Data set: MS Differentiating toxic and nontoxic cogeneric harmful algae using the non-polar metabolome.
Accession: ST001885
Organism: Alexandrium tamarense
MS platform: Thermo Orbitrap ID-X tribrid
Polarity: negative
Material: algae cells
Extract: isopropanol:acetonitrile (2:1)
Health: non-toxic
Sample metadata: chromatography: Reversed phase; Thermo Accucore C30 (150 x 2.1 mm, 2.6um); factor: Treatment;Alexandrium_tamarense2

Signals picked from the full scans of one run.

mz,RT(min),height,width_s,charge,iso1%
699.424,0.86,1.4e5,4,-,-
505.222,0.86,1.4e5,9,-,-
352.140,0.86,1.4e5,8,-,-
237.114,0.86,1.3e5,7,-,-
471.185,0.86,1.3e5,4,-,-
157.863,0.86,1.3e5,7,-,-
325.166,0.86,1.2e5,10,-,-
417.177,0.86,1.2e5,7,-,-
299.114,0.86,1.1e5,7,-,-
391.189,0.86,1.1e5,8,-,-
285.135,0.86,1.1e5,10,-,-
457.170,0.86,1.1e5,3,-,-
326.133,0.86,1.1e5,8,-,-
577.242,0.86,1.1e5,5,-,-
411.166,0.86,1.0e5,4,-,-
513.160,0.86,1.0e5,4,-,-
466.194,0.86,1.0e5,7,-,-
405.132,0.87,4.6e5,7,1,25
467.154,0.87,3.8e5,5,-,-
431.148,0.87,2.6e5,7,-,-
405.169,0.87,2.6e5,6,-,-
457.133,0.87,2.5e5,6,-,-
543.207,0.87,2.1e5,6,-,-
343.139,0.87,2.1e5,8,-,-
357.192,0.87,2.0e5,10,-,-
271.167,0.87,1.8e5,8,-,-
493.185,0.87,1.8e5,8,-,-
527.212,0.87,1.7e5,4,-,-
433.200,0.87,1.7e5,7,-,-
369.155,0.87,1.6e5,9,-,-
317.124,0.87,1.6e5,8,-,-
469.170,0.87,1.6e5,5,-,-
253.109,0.87,1.6e5,7,-,-
341.160,0.87,1.6e5,7,-,-
741.349,0.87,1.5e5,9,-,-
523.233,0.87,1.5e5,7,-,-
513.197,0.87,1.5e5,6,-,-
467.187,0.87,1.5e5,7,-,-
257.104,0.87,1.4e5,8,-,-
431.185,0.87,1.4e5,7,-,-
487.181,0.87,1.4e5,4,-,-
949.671,0.87,1.4e5,7,-,-
355.176,0.87,1.4e5,8,-,-
303.033,0.87,1.3e5,6,-,-
271.109,0.87,1.3e5,5,-,-
379.176,0.87,1.3e5,8,-,-
402.917,0.87,1.3e5,11,-,-
227.060,0.87,1.3e5,9,-,-
385.150,0.87,1.3e5,4,-,-
297.171,0.87,1.3e5,13,-,-
491.170,0.87,1.2e5,7,-,-
541.192,0.87,1.1e5,4,-,-
343.176,0.87,1.1e5,9,-,-
423.203,0.87,1.1e5,7,-,-
321.134,0.87,1.1e5,9,-,-
288.937,0.88,4.6e5,10,-,-
195.103,0.88,2.6e5,6,-,-
309.135,0.88,2.4e5,8,-,-
283.119,0.88,2.1e5,9,-,-
371.171,0.88,1.9e5,8,-,-
271.119,0.88,1.8e5,7,-,-
651.411,0.88,1.7e5,5,-,-
173.435,0.88,1.7e5,7,-,-
209.085,0.88,1.6e5,6,-,-
431.193,0.88,1.6e5,8,-,-
359.171,0.88,1.6e5,9,-,-
385.187,0.88,1.5e5,10,-,-
571.200,0.88,1.4e5,7,-,-
407.103,0.88,1.4e5,7,-,-
421.200,0.88,1.4e5,4,-,-
501.196,0.88,1.4e5,7,-,-
533.262,0.88,1.4e5,6,-,-
403.197,0.88,1.3e5,7,-,-
425.174,0.88,1.3e5,8,-,-
154.869,0.88,1.3e5,6,-,-
455.229,0.88,1.2e5,7,-,-
555.205,0.88,1.2e5,3,-,-
257.140,0.88,1.2e5,7,-,-
361.165,0.88,1.1e5,12,-,-
405.192,0.88,1.1e5,7,-,-
515.176,0.88,1.0e5,5,-,-
303.109,0.88,1.0e5,7,-,-
325.129,0.89,6.6e5,7,-,-
385.166,0.89,5.4e5,9,1,27
661.338,0.89,4.9e5,18,1,41
465.190,0.89,4.2e5,8,-,-
163.840,0.89,3.3e5,7,-,-
423.179,0.89,2.9e5,9,-,-
725.354,0.89,2.6e5,9,1,45
415.153,0.89,2.4e5,7,-,-
311.150,0.89,2.4e5,7,-,-
397.112,0.89,2.2e5,8,-,-
520.350,0.89,2.2e5,5,-,-
353.160,0.89,2.2e5,7,-,-
337.166,0.89,2.1e5,6,-,-
299.150,0.89,2.0e5,6,-,-
383.171,0.89,1.9e5,7,-,-
387.202,0.89,1.8e5,8,-,-
711.469,0.89,1.8e5,6,-,-
351.129,0.89,1.8e5,7,-,-
521.217,0.89,1.8e5,7,-,-
415.161,0.89,1.8e5,9,-,-
255.823,0.89,1.7e5,7,-,-
243.124,0.89,1.7e5,6,-,-
301.129,0.89,1.7e5,6,-,-
459.224,0.89,1.7e5,8,-,-
293.140,0.89,1.6e5,9,-,-
721.414,0.89,1.6e5,4,-,-
457.208,0.89,1.6e5,10,-,-
335.150,0.89,1.5e5,9,-,-
399.202,0.89,1.5e5,9,-,-
221.118,0.89,1.5e5,11,-,-
267.124,0.89,1.5e5,8,-,-
405.156,0.89,1.5e5,6,-,-
313.062,0.89,1.5e5,5,-,-
473.240,0.89,1.5e5,7,-,-
313.166,0.89,1.4e5,9,-,-
435.203,0.89,1.4e5,7,-,-
351.145,0.89,1.4e5,8,-,-
187.098,0.89,1.4e5,6,-,-
273.125,0.89,1.3e5,6,-,-
275.129,0.89,1.2e5,10,-,-
429.177,0.89,1.2e5,6,-,-
229.091,0.89,1.2e5,3,-,-
363.145,0.89,1.2e5,6,-,-
739.333,0.89,1.2e5,7,-,-
471.224,0.89,1.2e5,10,-,-
485.196,0.89,1.1e5,12,-,-
477.227,0.89,1.1e5,6,-,-
201.113,0.89,1.1e5,8,-,-
329.124,0.89,1.1e5,6,-,-
269.140,0.89,1.0e5,9,-,-
469.245,0.89,1.0e5,8,-,-
389.181,0.89,1.0e5,6,-,-
689.404,0.90,5.6e5,8,1,49
1009.705,0.90,3.6e5,4,1,58
165.837,0.90,3.3e5,8,-,-
709.453,0.90,2.2e5,8,1,58
681.372,0.90,2.0e5,7,1,46
425.182,0.90,1.7e5,9,-,-
259.119,0.90,1.7e5,8,-,-
677.333,0.90,1.6e5,15,-,-
677.299,0.90,1.6e5,7,-,-
464.119,0.90,1.5e5,8,-,-
367.176,0.90,1.5e5,10,-,-
265.109,0.90,1.5e5,8,-,-
401.182,0.90,1.4e5,7,-,-
369.192,0.90,1.4e5,9,-,-
255.124,0.90,1.4e5,8,-,-
445.208,0.90,1.4e5,6,-,-
427.198,0.90,1.3e5,8,-,-
379.108,0.90,1.3e5,7,-,-
697.315,0.90,1.3e5,5,-,-
417.213,0.90,1.2e5,8,-,-
395.171,0.90,1.2e5,8,-,-
361.150,0.90,1.2e5,3,-,-
227.129,0.90,1.2e5,8,-,-
409.187,0.90,1.2e5,6,-,-
215.129,0.90,1.1e5,7,-,-
495.201,0.90,1.1e5,4,-,-
1101.708,0.90,1.1e5,2,-,-
277.108,0.90,1.0e5,7,-,-
242.177,0.90,4.8e5,6,-,-
606.264,0.90,2.4e5,6,-,-
431.171,0.90,2.4e5,7,-,-
397.187,0.90,2.2e5,9,-,-
357.155,0.90,1.8e5,9,-,-
257.820,0.90,1.6e5,8,-,-
429.213,0.90,1.6e5,5,-,-
323.186,0.90,1.5e5,10,-,-
457.245,0.90,1.4e5,13,-,-
315.181,0.90,1.4e5,7,-,-
563.262,0.90,1.1e5,3,-,-
337.129,0.90,1.1e5,3,-,-
181.087,0.90,1.1e5,6,-,-
263.129,0.91,2.5e5,10,-,-
173.435,0.91,2.3e5,15,-,-
723.338,0.91,2.0e5,17,1,50
373.150,0.91,1.8e5,13,-,-
443.229,0.91,1.8e5,9,-,-
319.155,0.91,1.6e5,9,-,-
731.441,0.91,1.6e5,11,-,-
401.218,0.91,1.4e5,12,-,-
387.184,0.91,1.4e5,5,-,-
411.202,0.91,1.4e5,8,-,-
1522.999,0.91,1.4e5,6,1,87
441.213,0.91,1.3e5,7,-,-
241.145,0.91,1.3e5,9,-,-
343.212,0.91,1.3e5,11,-,-
327.181,0.91,1.2e5,6,-,-
167.002,0.91,1.2e5,4,-,-
397.223,0.91,1.2e5,14,-,-
441.250,0.91,1.1e5,11,-,-
709.359,0.92,2.3e5,7,1,48
708.347,0.92,2.1e5,20,-,-
385.223,0.92,2.1e5,11,-,-
371.207,0.92,1.8e5,9,-,-
381.192,0.92,1.5e5,7,-,-
285.171,0.92,1.1e5,8,-,-
413.218,0.93,1.6e5,11,-,-
255.161,0.93,1.5e5,9,-,-
439.198,0.93,1.3e5,10,-,-
441.177,0.93,1.1e5,4,-,-
349.165,0.93,1.1e5,4,-,-
688.326,0.94,3.7e5,3,-,-
399.166,0.94,3.4e5,8,1,29
299.186,0.94,2.6e5,8,-,-
383.207,0.94,1.8e5,8,-,-
843.467,0.94,1.7e5,4,-,-
560.299,0.94,1.3e5,8,-,-
569.259,0.94,1.0e5,5,-,-
1068.706,0.95,3.1e5,4,-,-
387.185,0.95,2.8e5,4,-,-
325.202,0.95,2.3e5,9,-,-
339.217,0.95,2.2e5,24,-,-
571.275,0.95,2.0e5,11,-,-
269.176,0.95,1.7e5,12,-,-
189.008,0.95,1.6e5,15,-,-
691.442,0.95,1.6e5,11,-,-
455.185,0.95,1.3e5,14,-,-
419.208,0.95,1.2e5,9,-,-
423.185,0.95,1.1e5,6,-,-
415.234,0.95,1.1e5,10,-,-
305.176,0.95,1.1e5,10,-,-
439.234,0.95,1.0e5,7,-,-
718.384,0.95,1.0e5,8,-,-
221.082,0.96,5.1e5,7,-,-
269.122,0.96,2.8e5,6,-,-
359.126,0.96,2.4e5,9,-,-
689.177,0.96,2.2e5,8,-,-
475.219,0.96,2.2e5,9,-,-
353.197,0.96,1.6e5,8,-,-
485.240,0.96,1.6e5,4,-,-
796.467,0.96,1.5e5,4,-,-
229.145,0.96,1.5e5,8,-,-
309.171,0.96,1.4e5,14,-,-
471.261,0.96,1.3e5,13,-,-
589.286,0.96,1.3e5,6,-,-
425.218,0.96,1.2e5,16,-,-
467.229,0.96,1.1e5,11,-,-
767.459,0.96,1.0e5,3,-,-
732.435,0.97,2.8e5,6,1,21
748.428,0.97,2.1e5,4,1,43
341.197,0.97,2.0e5,12,-,-
355.212,0.97,1.8e5,15,-,-
313.202,0.97,1.7e5,10,-,-
249.153,0.97,1.6e5,4,-,-
662.240,0.97,1.5e5,8,-,-
843.413,0.97,1.4e5,7,-,-
415.307,0.97,1.4e5,9,-,-
246.960,0.97,1.3e5,14,-,-
510.110,0.97,1.3e5,6,-,-
707.344,0.98,4.0e5,21,1,46
1093.762,0.98,3.0e5,6,1,67
235.134,0.98,2.6e5,7,-,-
807.436,0.98,2.3e5,9,-,-
776.499,0.98,2.0e5,5,1,54
651.203,0.98,1.8e5,7,1,43
659.322,0.98,1.4e5,8,-,-
914.531,0.98,1.4e5,4,-,-
632.365,0.98,1.3e5,6,-,-
687.180,0.99,2.2e5,8,-,-
573.291,0.99,1.7e5,12,1,43
399.239,0.99,1.5e5,14,-,-
1089.662,0.99,1.2e5,3,1,66
672.269,1.00,5.4e5,6,1,37
684.327,1.00,4.1e5,7,1,40
535.232,1.00,2.0e5,3,-,-
243.161,1.00,1.9e5,7,-,-
761.446,1.00,1.3e5,9,-,-
373.202,1.01,1.9e5,12,-,-
669.360,1.01,1.2e5,6,-,-
285.117,1.01,1.1e5,7,-,-
644.274,1.01,1.0e5,6,-,-
723.400,1.01,1.0e5,9,-,-
311.187,1.02,2.9e5,12,-,-
1101.708,1.02,2.4e5,6,1,63
528.346,1.02,1.9e5,9,-,-
1127.724,1.02,1.8e5,4,1,55
173.926,1.02,1.6e5,38,-,-
808.439,1.02,1.0e5,9,-,-
191.108,1.02,6.3e5,6,1,13
695.464,1.02,3.6e5,12,-,-
271.192,1.02,2.9e5,8,-,-
213.056,1.02,2.4e5,7,-,-
685.436,1.02,1.6e5,12,-,-
747.469,1.02,1.5e5,12,-,-
622.359,1.02,1.4e5,14,1,44
462.964,1.02,1.1e5,11,-,-
281.176,1.02,1.1e5,9,-,-
361.123,1.02,1.0e5,7,-,-
437.143,1.03,2.3e5,6,-,-
369.228,1.03,1.6e5,13,-,-
1009.705,1.04,4.4e5,5,1,49
327.218,1.04,1.8e5,16,-,-
638.353,1.04,1.6e5,17,-,-
261.150,1.04,1.2e5,5,-,-
437.201,1.04,1.2e5,7,-,-
285.208,1.05,2.1e5,9,-,-
357.228,1.05,1.4e5,9,-,-
409.223,1.05,1.1e5,12,-,-
656.341,1.05,1.1e5,9,-,-
297.125,1.06,1.8e5,6,-,-
1079.747,1.06,1.6e5,17,-,-
723.326,1.06,1.1e5,7,-,-
652.319,1.07,4.8e5,10,1,30
1067.702,1.07,4.6e5,11,-,-
488.239,1.07,3.8e5,10,1,31
1116.709,1.07,2.5e5,9,-,-
785.474,1.07,2.3e5,7,1,36
720.307,1.07,1.9e5,7,1,48
351.181,1.07,1.7e5,10,-,-
1103.679,1.07,1.3e5,8,1,53
701.174,1.07,1.3e5,15,-,-
1070.703,1.07,1.1e5,6,-,-
1166.654,1.08,4.6e5,6,1,32
655.338,1.08,3.1e5,11,-,-
159.975,1.08,2.8e5,38,-,-
1158.622,1.08,2.8e5,6,-,-
303.160,1.08,1.5e5,10,-,-
411.239,1.08,1.4e5,17,-,-
410.222,1.08,1.4e5,8,-,-
755.329,1.08,1.2e5,8,-,-
642.290,1.09,6.1e5,9,1,32
645.309,1.09,4.1e5,10,1,27
766.297,1.09,3.9e5,6,1,43
769.316,1.09,2.8e5,7,1,50
294.179,1.09,1.3e5,8,-,-
283.192,1.10,3.6e5,10,-,-
1115.705,1.10,3.0e5,11,-,-
413.255,1.10,1.6e5,22,-,-
257.176,1.10,1.6e5,11,-,-
1069.700,1.10,1.3e5,14,-,-
219.103,1.11,2.4e5,8,-,-
407.169,1.11,1.4e5,7,-,-
493.318,1.12,4.8e5,9,1,33
843.467,1.12,1.6e5,7,-,-
797.461,1.12,1.1e5,7,1,60
807.490,1.13,3.4e5,8,1,43
1115.716,1.13,1.3e5,13,-,-
678.285,1.13,1.2e5,9,-,-
699.158,1.14,1.3e5,10,-,-
385.259,1.14,1.3e5,22,-,-
427.270,1.14,1.2e5,20,-,-
427.234,1.15,1.8e5,20,-,-
269.130,1.16,2.7e5,6,1,19
1128.727,1.16,1.4e5,10,1,55
421.155,1.17,1.9e5,8,-,-
309.153,1.17,1.5e5,11,-,-
341.233,1.18,4.9e5,12,1,19
275.166,1.18,1.2e5,10,-,-
1081.718,1.18,1.1e5,8,1,92
707.305,1.18,1.0e5,10,-,-
1123.650,1.19,1.5e5,7,1,69
499.172,1.20,4.6e5,8,1,23
755.298,1.20,2.0e5,7,1,33
172.832,1.20,1.6e5,24,-,-
299.223,1.20,1.0e5,14,-,-
801.288,1.21,3.7e5,9,1,47
687.310,1.21,2.8e5,11,1,36
677.281,1.21,2.8e5,11,-,-
679.278,1.21,1.3e5,10,-,-
170.833,1.22,5.7e5,24,-,-
168.836,1.22,3.9e5,23,-,-
172.830,1.22,3.4e5,23,1,11
367.249,1.22,2.1e5,16,1,33
357.207,1.23,1.5e5,14,-,-
255.197,1.23,1.2e5,8,-,-
684.342,1.24,3.8e5,7,1,37
355.249,1.24,2.5e5,18,-,-
383.244,1.24,1.8e5,26,-,-
1101.708,1.24,1.8e5,5,1,57
570.364,1.25,2.1e5,7,1,41
673.344,1.25,1.9e5,3,1,58
477.175,1.25,1.7e5,9,-,-
723.375,1.25,1.6e5,22,1,53
395.199,1.25,1.1e5,9,-,-
325.202,1.26,1.9e5,11,1,22
297.207,1.26,2.1e5,17,-,-
397.260,1.26,2.0e5,12,-,-
429.250,1.26,1.8e5,12,1,31
399.275,1.26,1.6e5,19,-,-
441.286,1.26,1.3e5,29,-,-
1159.625,1.26,1.3e5,8,-,-
684.305,1.28,1.4e5,11,-,-
208.098,1.29,4.7e5,7,1,17
562.956,1.29,3.9e5,7,1,17
673.344,1.29,2.8e5,5,-,-
502.339,1.29,2.0e5,8,1,42
1279.628,1.29,1.7e5,5,1,68
1119.646,1.29,1.1e5,6,1,88
314.242,1.30,1.3e5,8,-,-
325.184,1.31,1.2e5,3,-,-
709.321,1.32,4.5e5,8,1,38
289.181,1.32,2.3e5,12,-,-
293.140,1.32,2.1e5,8,1,20
381.264,1.32,1.7e5,20,1,28
495.334,1.32,1.6e5,17,1,35
413.291,1.32,1.1e5,17,-,-
313.239,1.33,5.6e5,11,-,-
